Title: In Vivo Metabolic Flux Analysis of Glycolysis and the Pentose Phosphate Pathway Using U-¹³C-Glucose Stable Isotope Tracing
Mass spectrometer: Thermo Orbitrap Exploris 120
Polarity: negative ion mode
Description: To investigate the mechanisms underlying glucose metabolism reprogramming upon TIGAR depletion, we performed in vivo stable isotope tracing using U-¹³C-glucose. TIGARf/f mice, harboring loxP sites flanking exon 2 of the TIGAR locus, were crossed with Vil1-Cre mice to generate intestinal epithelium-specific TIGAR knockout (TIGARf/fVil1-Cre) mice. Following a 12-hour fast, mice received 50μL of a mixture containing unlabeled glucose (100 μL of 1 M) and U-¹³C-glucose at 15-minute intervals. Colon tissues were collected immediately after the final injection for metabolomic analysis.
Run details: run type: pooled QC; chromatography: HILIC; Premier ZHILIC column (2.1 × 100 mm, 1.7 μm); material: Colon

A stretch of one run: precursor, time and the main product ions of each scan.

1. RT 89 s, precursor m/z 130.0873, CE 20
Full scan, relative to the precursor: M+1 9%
83.1116	5
130.0876	100

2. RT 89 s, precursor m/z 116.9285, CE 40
90.0097	11
100.9259	100

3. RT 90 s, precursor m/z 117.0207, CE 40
99.9259	100
117.0207	9

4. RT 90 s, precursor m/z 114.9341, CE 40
84.9388	3
97.9314	22
99.9260	4
114.9341	100

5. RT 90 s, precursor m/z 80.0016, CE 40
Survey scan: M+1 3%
60.2707	2
66.1583	2
66.6154	2
77.3072	2
80.0016	100

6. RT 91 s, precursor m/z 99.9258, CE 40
56.4602	2
64.1449	3
66.5610	3
74.3716	2
81.3058	3
85.8862	2
99.9259	100

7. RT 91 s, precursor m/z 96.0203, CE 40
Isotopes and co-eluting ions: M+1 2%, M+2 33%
51.9535	2
56.4533	2
62.2835	2
73.4993	2
96.0204	100

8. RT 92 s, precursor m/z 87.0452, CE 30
68.3412	13
87.0453	100

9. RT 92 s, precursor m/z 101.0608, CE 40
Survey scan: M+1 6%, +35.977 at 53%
50.8867	42
56.8208	44
59.0139	81
64.2026	48
76.0068	100
89.6872	55
89.7350	56

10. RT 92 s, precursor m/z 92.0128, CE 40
52.1393	25
65.0146	62
66.0099	100

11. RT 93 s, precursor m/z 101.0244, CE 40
57.0346	100

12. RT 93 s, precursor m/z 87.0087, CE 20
52.8987	82
56.4730	99
71.2898	100

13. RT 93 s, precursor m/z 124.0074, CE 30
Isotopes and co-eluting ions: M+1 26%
55.0239	7
79.9576	28
82.0402	7
124.0072	100

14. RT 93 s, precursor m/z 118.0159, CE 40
66.0097	5
90.0097	20
100.9260	100
118.0158	60

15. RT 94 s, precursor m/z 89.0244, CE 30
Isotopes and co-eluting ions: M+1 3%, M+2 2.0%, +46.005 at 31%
54.3246	2
89.0245	100

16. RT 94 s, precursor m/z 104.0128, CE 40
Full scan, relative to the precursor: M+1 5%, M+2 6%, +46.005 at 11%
73.1245	4
73.9336	5
94.0719	5
104.0129	100

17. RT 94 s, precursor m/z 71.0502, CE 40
50.5008	76
50.5786	75
50.6896	77
51.5250	84
51.8753	73
56.6583	76
57.1870	86
58.8542	74
59.7359	87
64.4431	73
65.0361	100
65.4483	78
65.5408	72
68.4892	79

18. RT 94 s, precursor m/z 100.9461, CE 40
67.9713	12
100.9463	100

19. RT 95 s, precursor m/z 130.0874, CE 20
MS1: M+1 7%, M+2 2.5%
59.0139	6
130.0875	100

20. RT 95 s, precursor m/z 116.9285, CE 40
66.0098	18
72.0540	17
74.0251	13
90.0096	100
100.9262	63

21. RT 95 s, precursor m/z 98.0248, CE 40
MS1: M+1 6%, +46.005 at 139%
50.5481	11
56.8326	12
58.9594	9
98.0245	100

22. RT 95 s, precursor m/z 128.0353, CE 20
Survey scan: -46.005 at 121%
127.8896	14
128.0128	14
128.0355	100

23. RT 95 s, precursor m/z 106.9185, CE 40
90.9236	7
97.1136	2
106.9185	100

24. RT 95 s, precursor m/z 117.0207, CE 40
71.0503	70
90.0100	8
99.9258	100
117.0208	76

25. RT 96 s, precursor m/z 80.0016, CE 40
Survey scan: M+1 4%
57.1987	16
59.3956	13
80.0018	100

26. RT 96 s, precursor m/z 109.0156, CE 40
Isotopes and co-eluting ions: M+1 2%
66.0099	10
109.0157	100

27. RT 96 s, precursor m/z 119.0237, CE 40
66.0097	100
68.8901	8
76.9700	82
92.0126	21
93.0210	27
94.9804	19
101.0067	17
101.9242	12

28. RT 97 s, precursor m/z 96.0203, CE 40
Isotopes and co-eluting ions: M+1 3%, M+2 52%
69.0093	2
96.0204	100

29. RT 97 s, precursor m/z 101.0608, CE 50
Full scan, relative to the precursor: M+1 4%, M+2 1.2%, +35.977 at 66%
100.9257	12
100.9461	100
100.9609	21
101.0609	60

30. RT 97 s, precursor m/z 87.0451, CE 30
87.0033	100
87.0089	15
87.0450	36

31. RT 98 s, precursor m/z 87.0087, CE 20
66.0469	9
87.0092	100

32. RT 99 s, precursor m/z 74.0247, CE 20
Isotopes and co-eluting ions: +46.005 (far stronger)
58.1007	8
66.6953	6
72.4750	6
74.0248	100

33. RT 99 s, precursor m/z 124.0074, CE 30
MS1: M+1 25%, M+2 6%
79.9578	25
95.0642	10
124.0071	100

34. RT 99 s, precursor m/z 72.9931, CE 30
68.4628	11
72.9931	100

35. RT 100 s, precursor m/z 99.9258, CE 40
72.9931	100
99.9258	37

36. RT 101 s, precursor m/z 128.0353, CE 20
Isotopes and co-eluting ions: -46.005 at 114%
57.0347	39
128.0355	100

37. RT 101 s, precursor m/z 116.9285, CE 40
74.0246	4
90.0097	19
100.9259	100

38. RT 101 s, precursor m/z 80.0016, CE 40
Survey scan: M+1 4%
61.3802	17
76.6644	15
80.0016	100

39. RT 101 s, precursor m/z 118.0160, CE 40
74.0249	5
90.0097	16
100.9260	100
118.0159	51

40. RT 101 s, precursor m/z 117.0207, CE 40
99.9260	100
117.0209	12

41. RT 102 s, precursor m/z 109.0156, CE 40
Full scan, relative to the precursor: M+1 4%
66.0097	9
109.0156	100

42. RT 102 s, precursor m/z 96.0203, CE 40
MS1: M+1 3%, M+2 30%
50.3889	2
57.2320	2
85.2813	2
96.0203	100

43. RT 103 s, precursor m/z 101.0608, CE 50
73.9967	21
101.0607	100

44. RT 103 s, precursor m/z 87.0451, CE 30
73.9265	22
87.0451	100

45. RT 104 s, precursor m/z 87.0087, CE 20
62.1550	13
87.0092	100

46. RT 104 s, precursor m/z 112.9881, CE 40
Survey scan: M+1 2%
68.9957	100
112.9856	13

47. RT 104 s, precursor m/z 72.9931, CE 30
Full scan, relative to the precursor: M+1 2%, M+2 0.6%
54.5747	3
56.8776	3
72.9931	100

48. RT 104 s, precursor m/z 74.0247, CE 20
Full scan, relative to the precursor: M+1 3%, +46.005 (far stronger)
53.8555	7
74.0248	100

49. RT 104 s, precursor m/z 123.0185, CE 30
79.9576	100

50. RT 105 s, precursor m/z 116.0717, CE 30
99.9258	100
116.0717	32

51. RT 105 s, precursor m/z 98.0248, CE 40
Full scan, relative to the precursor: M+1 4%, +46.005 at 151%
71.0140	11
98.0246	100

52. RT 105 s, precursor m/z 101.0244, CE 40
98.1137	100

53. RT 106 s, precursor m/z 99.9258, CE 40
72.0175	4
72.9932	77
99.9258	100

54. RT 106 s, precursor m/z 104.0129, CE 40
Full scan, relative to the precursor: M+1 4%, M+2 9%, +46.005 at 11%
64.1736	5
104.0128	100

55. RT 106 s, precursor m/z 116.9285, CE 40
90.0098	21
100.9260	100

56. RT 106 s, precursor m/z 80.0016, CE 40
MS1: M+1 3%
65.1429	15
80.0015	100

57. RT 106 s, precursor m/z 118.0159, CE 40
66.0097	4
90.0097	13
100.9260	100
118.0159	47

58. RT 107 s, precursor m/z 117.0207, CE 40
99.9259	100
117.0207	12

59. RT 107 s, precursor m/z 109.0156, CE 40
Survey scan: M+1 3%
61.3963	4
66.0098	9
84.6113	4
90.1803	4
109.0156	100

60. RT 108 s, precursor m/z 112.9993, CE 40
68.9958	100
112.9991	13

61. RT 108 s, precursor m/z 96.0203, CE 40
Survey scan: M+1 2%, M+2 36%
58.8775	3
84.3346	3
96.0204	100

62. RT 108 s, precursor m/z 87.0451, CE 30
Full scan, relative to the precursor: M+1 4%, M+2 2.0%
75.1512	2
87.0452	100

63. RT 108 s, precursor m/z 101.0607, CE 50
100.9261	17
100.9337	21
100.9462	100
100.9613	21
101.0608	65

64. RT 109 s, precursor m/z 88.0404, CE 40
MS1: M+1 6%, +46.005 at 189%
88.0405	100
88.0480	16

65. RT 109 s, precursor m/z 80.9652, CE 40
79.4961	1
80.9169	9
80.9652	100
81.0048	1

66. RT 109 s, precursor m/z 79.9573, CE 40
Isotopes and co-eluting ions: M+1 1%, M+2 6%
66.9221	3
79.9574	100

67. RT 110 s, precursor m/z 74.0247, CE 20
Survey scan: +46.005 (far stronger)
61.2693	7
71.3461	8
74.0248	100

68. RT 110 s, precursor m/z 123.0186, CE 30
57.2960	32
79.9576	100
96.1052	28

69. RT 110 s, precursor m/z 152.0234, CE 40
108.0204	35
109.0243	100
127.0351	7

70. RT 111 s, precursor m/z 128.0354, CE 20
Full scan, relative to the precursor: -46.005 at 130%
72.8401	9
128.0349	100

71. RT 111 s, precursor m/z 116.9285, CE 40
66.0099	5
90.0097	22
100.9259	100

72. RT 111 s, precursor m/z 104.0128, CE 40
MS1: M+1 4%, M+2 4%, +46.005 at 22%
73.2359	5
88.5977	6
104.0129	100

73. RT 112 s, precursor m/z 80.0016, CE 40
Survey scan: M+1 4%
79.9574	100
80.0017	36

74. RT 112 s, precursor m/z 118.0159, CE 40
66.0098	6
90.0098	17
100.9259	100
118.0159	50

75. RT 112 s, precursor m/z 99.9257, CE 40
53.6181	3
72.0171	4
72.9931	31
99.9258	100

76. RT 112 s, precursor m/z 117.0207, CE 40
99.9258	100
117.0206	14

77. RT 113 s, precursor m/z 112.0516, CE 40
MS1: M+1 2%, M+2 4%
50.8206	24
54.2765	24
59.5469	23
97.9315	100
110.4379	24

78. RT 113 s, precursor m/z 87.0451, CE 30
78.0243	6
87.0452	100

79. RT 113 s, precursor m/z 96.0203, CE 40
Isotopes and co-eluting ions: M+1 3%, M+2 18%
51.1236	2
68.4828	2
96.0204	100

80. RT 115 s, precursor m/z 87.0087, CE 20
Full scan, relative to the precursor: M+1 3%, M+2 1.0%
59.8249	1
87.0090	100

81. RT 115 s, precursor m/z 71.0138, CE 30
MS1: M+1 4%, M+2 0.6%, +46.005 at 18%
51.2574	1
71.0139	100

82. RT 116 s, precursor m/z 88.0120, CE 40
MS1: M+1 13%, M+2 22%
88.0123	58
88.0404	100

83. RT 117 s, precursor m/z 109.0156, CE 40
66.0101	5
109.0157	100

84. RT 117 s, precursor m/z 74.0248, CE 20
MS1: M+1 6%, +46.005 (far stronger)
56.6129	6
59.1864	7
74.0247	100

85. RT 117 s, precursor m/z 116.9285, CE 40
90.0096	19
100.9260	100

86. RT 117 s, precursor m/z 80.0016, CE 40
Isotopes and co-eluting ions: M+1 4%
59.5807	2
80.0016	100

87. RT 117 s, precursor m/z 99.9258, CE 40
72.0171	5
72.9932	18
91.1182	3
99.9258	100

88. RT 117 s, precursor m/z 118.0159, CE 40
66.0099	5
90.0100	16
100.9260	100
118.0159	46

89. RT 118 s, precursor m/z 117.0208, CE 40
59.0139	4
99.9258	100
117.0207	11

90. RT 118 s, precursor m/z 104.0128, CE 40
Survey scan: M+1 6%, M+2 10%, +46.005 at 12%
51.2099	4
54.7773	5
60.0900	5
67.3285	5
70.0925	5
104.0130	100

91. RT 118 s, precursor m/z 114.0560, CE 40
57.9191	18
97.9316	63
114.0560	100
